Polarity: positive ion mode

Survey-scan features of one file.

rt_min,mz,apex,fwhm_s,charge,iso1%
7.70,749.306,3.6e1,3,1,70
7.70,198.165,2.3e1,6,-,-
7.71,137.137,4.9e1,3,-,-
7.71,452.232,3.5e1,5,-,-
7.71,487.235,3.2e1,5,-,-
7.71,268.084,3.2e1,6,-,-
7.71,480.244,3.1e1,5,1,39
7.71,215.174,2.2e1,2,-,-
7.75,1461.523,4.0e1,3,-,-
7.78,111.988,2.3e1,14,-,-
7.79,158.010,2.3e1,13,-,-
7.80,158.006,2.7e1,12,-,-
7.80,110.020,2.7e1,10,-,-
7.81,241.888,1.7e1,5,-,-
7.83,186.961,4.1e1,12,-,-
7.87,128.955,5.9e1,31,-,-
7.88,258.238,2.0e1,4,-,-
7.91,257.232,7.1e1,7,-,-
7.91,639.249,6.7e1,3,-,-
7.91,169.984,1.9e1,16,-,-
7.92,641.259,2.3e1,3,-,-
7.93,505.285,4.7e1,8,-,-
7.93,302.261,3.4e1,8,-,-
7.94,607.315,6.1e1,4,-,-
7.94,602.365,5.9e1,5,-,-
7.94,680.274,4.5e1,6,-,-
7.94,547.291,4.4e1,5,-,-
7.94,249.067,2.3e1,6,-,-
7.96,113.968,6.1e1,16,-,-
7.96,602.355,3.9e1,8,1,38
7.96,679.267,2.7e1,8,-,-
7.96,623.283,2.2e1,6,-,-
7.97,682.280,3.0e1,9,-,-
7.97,231.059,2.1e1,5,-,-
7.98,283.248,6.3e1,9,-,-
7.98,513.287,4.3e1,6,-,-
7.98,551.318,4.2e1,5,-,-
7.98,273.231,2.5e1,3,-,-
7.98,565.305,2.4e1,5,-,-
7.99,115.970,1.9e1,14,-,-
8.00,636.235,3.6e1,6,1,50
8.01,299.242,3.8e1,9,-,-
8.02,111.986,2.6e1,6,-,-
8.06,115.970,2.0e1,4,-,-
8.11,557.174,1.7e1,3,-,-
8.12,186.961,4.8e1,9,-,-
8.14,100.510,1.8e1,17,-,-
8.19,113.967,6.8e1,128,-,-
8.19,186.966,4.4e1,4,-,-
8.20,154.991,2.0e1,5,-,-
8.22,130.971,6.8e1,40,-,-
8.22,158.007,2.5e1,17,-,-
8.23,111.989,2.5e1,7,-,-
8.26,228.199,5.0e1,4,-,-
8.30,130.011,1.7e1,14,-,-
8.32,169.980,1.7e1,6,-,-
8.37,111.987,2.7e1,23,-,-
8.41,141.964,4.3e1,36,-,-
8.41,565.317,1.7e1,6,-,-
8.43,115.971,2.4e1,12,-,-
8.43,154.993,2.2e1,3,-,-
8.44,186.961,5.2e1,21,-,-
8.44,102.015,1.7e1,5,-,-
8.46,112.962,1.7e1,11,-,-
8.50,141.962,3.6e1,10,-,-
8.50,600.360,1.8e1,3,-,-
8.53,110.020,3.7e1,61,-,-
8.55,111.986,1.9e1,6,-,-
8.57,100.510,1.9e1,15,-,-
8.60,139.991,2.2e1,16,-,-
8.61,141.966,4.2e1,9,-,-
8.65,130.011,2.0e1,4,-,-
8.68,115.971,2.1e1,6,-,-
8.69,186.963,5.1e1,7,-,-
8.77,141.966,3.2e1,5,1,16
8.77,274.278,2.0e1,5,-,-
8.77,112.965,1.8e1,3,-,-
8.78,115.968,2.1e1,6,-,-
8.82,130.011,2.0e1,9,-,-
8.83,186.961,5.9e1,6,-,-
8.85,100.510,2.4e1,11,-,-
8.88,139.990,2.3e1,9,-,-
8.90,141.965,4.4e1,6,-,-
8.92,158.009,2.9e1,18,-,-
8.94,275.207,3.0e1,3,-,-
8.99,128.956,5.5e1,13,-,-
9.00,186.965,5.2e1,6,-,-
9.00,130.969,4.9e1,4,-,-
9.00,115.968,2.4e1,11,-,-
9.02,141.961,3.4e1,3,-,-
9.02,158.005,3.0e1,9,-,-
9.04,186.960,4.2e1,7,-,-
9.07,433.250,7.4e1,9,-,-
9.07,425.146,5.5e1,4,-,-
9.07,791.399,4.3e1,5,-,-
9.07,795.352,3.6e1,3,1,50
9.07,111.985,2.3e1,4,-,-
9.08,100.512,1.8e1,6,-,-
9.12,389.198,5.8e1,4,-,-
9.12,147.070,2.2e1,7,-,-
9.12,288.293,2.8e1,4,-,-
9.15,795.347,6.5e1,4,-,-
9.15,826.290,3.2e1,5,-,-
9.15,111.521,2.2e1,9,-,-
9.15,111.987,1.9e1,6,-,-
9.15,154.998,1.8e1,13,-,-
9.16,281.108,5.7e1,10,-,-
9.16,488.270,3.9e1,8,-,-
9.16,489.115,3.1e1,8,-,-
9.17,425.140,6.6e1,5,-,-
9.17,486.108,6.6e1,10,-,-
9.17,369.177,5.0e1,7,-,-
9.17,489.238,3.6e1,6,-,-
9.17,827.281,3.3e1,4,-,-
9.17,106.078,3.0e1,6,-,-
9.17,487.114,3.5e1,3,-,-
9.17,147.068,2.2e1,5,-,-
9.20,110.022,2.7e1,10,-,-
9.21,141.965,4.3e1,12,-,-
9.21,159.971,1.7e1,6,-,-
9.25,277.191,2.0e1,8,-,-
9.26,186.963,4.5e1,16,-,-
9.27,128.954,5.1e1,17,-,-
9.28,130.971,5.7e1,60,-,-
9.28,112.964,1.8e1,6,-,-
9.29,111.987,2.2e1,9,-,-
9.30,111.523,2.4e1,21,-,-
9.30,154.993,1.9e1,7,-,-
9.30,184.985,1.7e1,5,-,-
9.31,139.992,2.5e1,5,-,-
9.35,241.890,1.7e1,10,-,-
9.36,128.955,4.7e1,6,-,-
9.36,141.961,3.6e1,7,-,-
9.37,110.020,3.6e1,23,-,-
9.39,169.983,2.0e1,10,-,-
9.41,115.969,2.2e1,18,-,-
9.44,111.985,2.9e1,3,-,-
9.45,186.964,4.9e1,5,-,-
9.45,128.957,4.6e1,4,-,-
9.45,158.008,2.7e1,15,-,-
9.48,316.288,2.6e1,6,-,-
9.51,184.991,1.7e1,4,-,-
9.52,143.968,1.7e1,5,-,-
9.53,316.295,2.4e1,4,-,-
9.56,158.011,2.9e1,7,-,-
9.56,130.011,1.7e1,8,-,-
9.57,186.964,5.0e1,16,-,-
9.60,139.993,2.1e1,4,-,-
9.61,128.954,5.2e1,19,-,-
9.61,111.520,1.7e1,6,-,-
9.63,111.988,1.9e1,10,-,-
9.68,186.960,3.6e1,4,-,-
9.69,139.992,2.4e1,13,-,-
9.69,943.711,2.0e1,3,-,-
9.71,112.964,1.8e1,4,-,-
9.72,154.994,1.7e1,5,-,-
9.77,953.301,2.1e1,7,-,-
9.78,1179.910,1.8e1,10,-,-
9.79,1179.641,2.1e1,9,-,-
9.81,130.013,2.0e1,7,-,-
9.82,128.955,4.8e1,21,-,-
9.83,100.510,2.6e1,19,-,-
9.84,953.317,1.9e1,5,-,-
9.85,158.008,2.4e1,17,-,-
9.87,1179.149,1.7e1,6,2,143
9.88,953.113,1.6e1,3,-,-
9.91,141.964,4.8e1,48,-,-
9.94,110.022,2.7e1,4,-,-
10.00,143.964,2.3e1,6,-,-
10.00,387.201,2.6e1,4,-,-
10.01,154.994,1.7e1,7,-,-
10.03,460.271,4.3e1,6,-,-
10.04,184.993,2.0e1,6,-,-
10.04,416.216,2.0e1,4,-,-
10.05,387.195,2.4e1,2,-,-
10.05,111.523,2.3e1,23,-,-
10.05,318.304,4.2e1,6,-,-
10.05,115.967,2.5e1,25,-,-
10.08,158.004,2.5e1,3,-,-
10.09,446.266,1.9e1,3,-,-
10.10,186.962,5.1e1,23,-,-
10.10,143.967,2.3e1,7,-,-
10.11,184.989,1.7e1,9,-,-
10.13,139.991,2.9e1,17,-,-
10.14,415.215,6.2e1,11,-,-
10.14,460.276,4.6e1,4,-,-
10.14,186.965,4.3e1,7,-,-
10.15,446.250,2.5e1,3,-,-
10.16,241.890,2.0e1,16,-,-
10.16,143.962,1.8e1,9,-,-
10.17,130.970,4.6e1,42,-,-
10.17,141.962,3.8e1,14,-,-
10.21,337.241,6.1e1,14,-,-
10.21,128.956,4.2e1,16,-,-
10.21,139.995,3.1e1,6,-,-
10.22,346.301,7.4e1,14,-,-
10.22,111.990,1.9e1,12,-,-
10.22,139.992,2.4e1,11,-,-
10.23,360.315,7.4e1,9,-,-
10.24,191.186,3.5e1,6,-,-
